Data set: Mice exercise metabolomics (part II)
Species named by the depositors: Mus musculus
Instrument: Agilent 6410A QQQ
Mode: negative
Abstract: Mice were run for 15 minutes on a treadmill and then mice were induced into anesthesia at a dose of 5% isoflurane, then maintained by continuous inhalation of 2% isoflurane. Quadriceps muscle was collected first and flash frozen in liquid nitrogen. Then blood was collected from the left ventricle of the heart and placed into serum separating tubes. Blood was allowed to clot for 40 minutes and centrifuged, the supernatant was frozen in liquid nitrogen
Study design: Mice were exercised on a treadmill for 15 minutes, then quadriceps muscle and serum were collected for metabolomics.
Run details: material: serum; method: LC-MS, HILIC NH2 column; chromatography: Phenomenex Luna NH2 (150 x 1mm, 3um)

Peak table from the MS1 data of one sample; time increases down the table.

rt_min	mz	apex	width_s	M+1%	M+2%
31.94	136.938	1.4e3	64	-	-
31.94	314.909	1.4e3	68	-	-
31.96	177.045	9.2e2	6	-	-
31.98	241.219	9.1e2	26	-	-
31.98	196.908	7.9e2	10	-	-
31.98	280.989	7.4e2	10	-	-
31.99	292.898	9.3e2	25	-	-
32.04	235.183	1.3e3	25	-	-
32.04	121.033	1.0e3	24	-	-
32.08	199.807	1.1e3	18	-	-
32.08	177.043	9.6e2	13	-	-
32.08	195.039	8.2e2	9	-	-
32.08	162.841	8.1e2	48	-	-
32.09	336.899	1.8e3	12	-	-
32.11	134.895	1.5e3	10	-	-
32.11	190.019	7.4e2	24	-	-
32.13	134.897	1.8e3	40	-	-
32.13	199.170	1.1e3	10	-	-
32.13	257.925	9.1e2	10	-	-
32.14	171.139	1.6e3	10	-	-
32.14	331.101	9.4e2	11	-	-
32.14	234.004	7.9e2	15	-	-
32.14	271.084	7.1e2	7	-	-
32.16	176.048	2.1e3	18	-	-
32.18	230.987	8.5e2	27	-	-
32.18	160.843	8.2e2	13	-	-
32.19	115.076	1.2e3	7	-	-
32.19	271.089	8.8e2	27	-	-
32.21	233.926	1.9e3	21	-	-
32.21	256.239	9.5e2	10	-	-
32.21	136.894	7.9e2	16	-	-
32.23	248.046	1.4e3	24	-	-
32.24	209.074	1.1e3	7	-	-
32.24	129.094	1.0e3	27	-	-
32.24	365.031	7.5e2	39	-	-
32.26	195.816	1.6e3	5	-	-
32.26	141.019	7.5e2	27	-	-
32.28	256.243	1.0e3	4	-	-
32.28	280.989	7.8e2	12	-	-
32.29	312.914	2.1e3	5	-	-
32.29	274.056	1.2e3	22	-	-
32.29	199.175	1.0e3	13	-	-
32.29	292.893	8.2e2	19	-	-
32.31	199.811	1.2e3	5	-	-
32.31	234.009	8.7e2	6	-	-
32.31	327.024	7.7e2	9	-	-
32.33	235.186	1.2e3	7	-	-
32.33	136.941	1.1e3	7	-	-
32.38	214.918	8.5e2	19	-	-
32.39	209.935	1.3e3	35	-	-
32.39	227.204	1.2e3	42	-	-
32.39	230.987	1.0e3	11	-	-
32.39	234.005	7.2e2	11	-	-
32.41	248.044	1.3e3	12	-	-
32.41	274.052	1.0e3	7	-	-
32.43	234.924	1.8e3	52	-	-
32.43	235.184	1.2e3	25	-	-
32.43	209.068	9.3e2	36	-	-
32.44	272.884	1.6e3	40	-	-
32.46	287.913	1.3e3	56	-	-
32.48	115.078	1.7e3	43	-	-
32.48	417.072	1.1e3	13	-	-
32.49	694.957	1.2e3	26	-	-
32.49	162.841	8.1e2	11	-	-
32.49	329.096	7.7e2	29	-	-
32.51	271.161	9.3e2	41	-	-
32.51	135.971	7.5e2	21	-	-
32.51	129.094	7.4e2	5	-	-
32.54	171.140	2.1e3	37	-	-
32.54	257.927	9.4e2	16	-	-
32.54	214.915	9.3e2	36	-	-
32.56	312.910	2.6e3	37	-	-
32.58	280.989	7.8e2	6	-	-
32.59	173.958	9.4e2	32	-	-
32.59	250.041	7.2e2	56	-	-
32.61	143.109	1.9e3	43	-	-
32.61	208.072	1.8e3	36	-	-
32.61	332.917	1.0e3	44	-	-
32.61	130.994	9.9e2	22	-	-
32.63	59.016	9.2e2	26	-	-
32.63	806.990	9.1e2	144	-	-
32.64	193.055	2.0e3	35	-	-
32.66	339.036	1.3e3	43	-	-
32.68	235.181	9.9e2	9	-	-
32.68	744.953	9.3e2	253	-	-
32.68	341.032	7.1e2	13	-	-
32.69	285.103	2.6e3	60	-	-
32.69	194.907	2.1e3	37	-	-
32.69	134.896	1.7e3	36	-	-
32.69	271.159	9.0e2	24	-	-
32.71	313.911	7.5e2	11	-	-
32.73	314.907	1.2e3	36	-	-
32.73	274.055	1.1e3	21	-	-
32.73	292.892	9.1e2	35	-	-
32.74	336.900	1.9e3	43	-	-
32.74	121.035	9.4e2	18	-	-
32.76	248.045	1.4e3	21	-	-
32.78	263.058	1.3e3	62	-	-
32.78	311.912	9.0e2	40	-	-
32.78	345.092	9.0e2	97	-	-
32.79	330.919	1.5e3	25	-	-
32.81	195.812	1.9e3	36	-	-
32.81	256.237	1.3e3	37	-	-
32.81	160.842	1.0e3	38	-	-
32.83	121.030	8.9e2	36	-	-
32.83	196.903	7.7e2	8	-	-
32.83	271.086	7.7e2	35	-	-
32.84	334.146	8.5e2	9	-	-
32.86	325.022	1.5e3	51	-	-
32.86	259.920	7.8e2	14	-	-
32.86	334.150	7.4e2	9	-	-
32.88	417.074	1.2e3	26	-	-
32.88	180.991	8.9e2	33	-	-
32.88	335.906	8.1e2	30	-	-
32.89	157.124	2.4e3	34	-	-
32.89	233.925	1.8e3	34	-	-
32.89	257.926	9.4e2	8	-	-
32.89	160.847	8.5e2	14	-	-
32.91	285.101	2.3e3	9	-	-
32.91	235.181	1.1e3	9	-	-
32.91	265.147	1.1e3	12	-	-
32.91	129.093	9.9e2	22	-	-
32.91	162.840	9.3e2	25	-	-
32.91	199.172	9.2e2	27	-	-
32.93	284.268	7.2e2	54	-	-
32.94	968.001	1.1e3	44	-	-
32.94	855.978	9.0e2	52	-	-
32.99	272.891	1.0e3	14	-	-
33.01	208.080	1.6e3	11	-	-
33.01	330.931	1.5e3	8	-	-
33.01	199.181	8.1e2	11	-	-
33.01	214.926	7.2e2	11	-	-
33.03	314.916	1.1e3	9	-	-
33.03	230.999	9.6e2	9	-	-
33.04	283.275	2.5e3	9	-	-
33.04	194.916	2.1e3	14	-	-
33.06	263.063	1.2e3	12	-	-
33.06	234.013	9.2e2	9	-	-
33.09	234.936	1.5e3	7	-	-
33.09	143.117	1.5e3	11	-	-
33.09	209.946	1.3e3	11	-	-
33.09	195.821	7.8e2	5	-	-
33.11	154.956	2.8e3	11	-	-
33.11	312.916	2.3e3	14	-	-
33.11	325.029	1.6e3	12	34	43
33.11	115.085	1.5e3	6	-	-
33.11	265.157	9.2e2	9	-	-
33.11	330.983	8.5e2	4	-	-
33.11	59.021	7.6e2	11	-	-
33.11	225.086	7.2e2	13	-	-
33.13	285.111	2.5e3	5	-	-
33.13	248.055	1.8e3	10	-	-
33.13	197.818	1.2e3	11	-	-
33.14	134.903	1.8e3	11	-	-
33.14	330.925	1.6e3	6	-	-
33.14	417.077	1.3e3	48	-	-
33.14	177.050	1.0e3	14	-	-
33.14	136.944	1.0e3	11	-	-
33.14	227.210	9.9e2	9	-	-
33.14	241.227	8.5e2	14	-	-
33.16	196.913	8.8e2	7	-	-
33.16	136.901	7.9e2	9	-	-
33.19	177.043	9.3e2	7	-	-
33.19	311.918	7.9e2	22	-	-
33.21	234.930	1.8e3	15	-	-
33.21	271.168	8.4e2	21	-	-
33.21	327.018	7.6e2	15	-	-
33.23	274.054	1.4e3	60	-	-
33.23	209.937	1.4e3	10	-	-
33.23	214.919	9.1e2	10	-	-
33.23	330.081	7.9e2	22	-	-
33.24	176.049	2.3e3	13	-	-
33.24	313.912	7.3e2	6	-	-
33.26	134.898	2.0e3	13	-	-
33.26	230.994	1.0e3	13	-	-
33.26	173.960	8.0e2	22	-	-
33.28	130.995	8.7e2	16	-	-
33.29	194.910	1.7e3	19	-	-
33.29	136.940	9.8e2	13	-	-
33.29	234.001	7.5e2	6	-	-
33.31	364.896	8.2e2	18	-	-
33.33	197.810	2.3e3	47	-	-
33.33	193.058	1.8e3	14	-	-
33.33	196.907	8.7e2	49	-	-
33.33	129.096	7.6e2	11	-	-
33.34	336.899	1.9e3	15	-	-
33.34	248.046	1.6e3	31	-	-
33.34	235.185	1.2e3	17	-	-
33.34	364.888	7.5e2	9	-	-
33.36	141.019	9.4e2	31	-	-
33.41	227.204	1.3e3	25	-	-
33.41	241.221	8.9e2	35	-	-
33.41	389.023	7.1e2	16	-	-
33.43	250.041	7.7e2	15	-	-
33.44	199.172	9.3e2	25	-	-
33.44	129.093	8.2e2	25	-	-
33.46	195.814	1.7e3	38	-	-
33.48	332.917	8.0e2	11	-	-
33.48	311.915	7.1e2	12	-	-
33.49	329.095	8.9e2	42	-	-
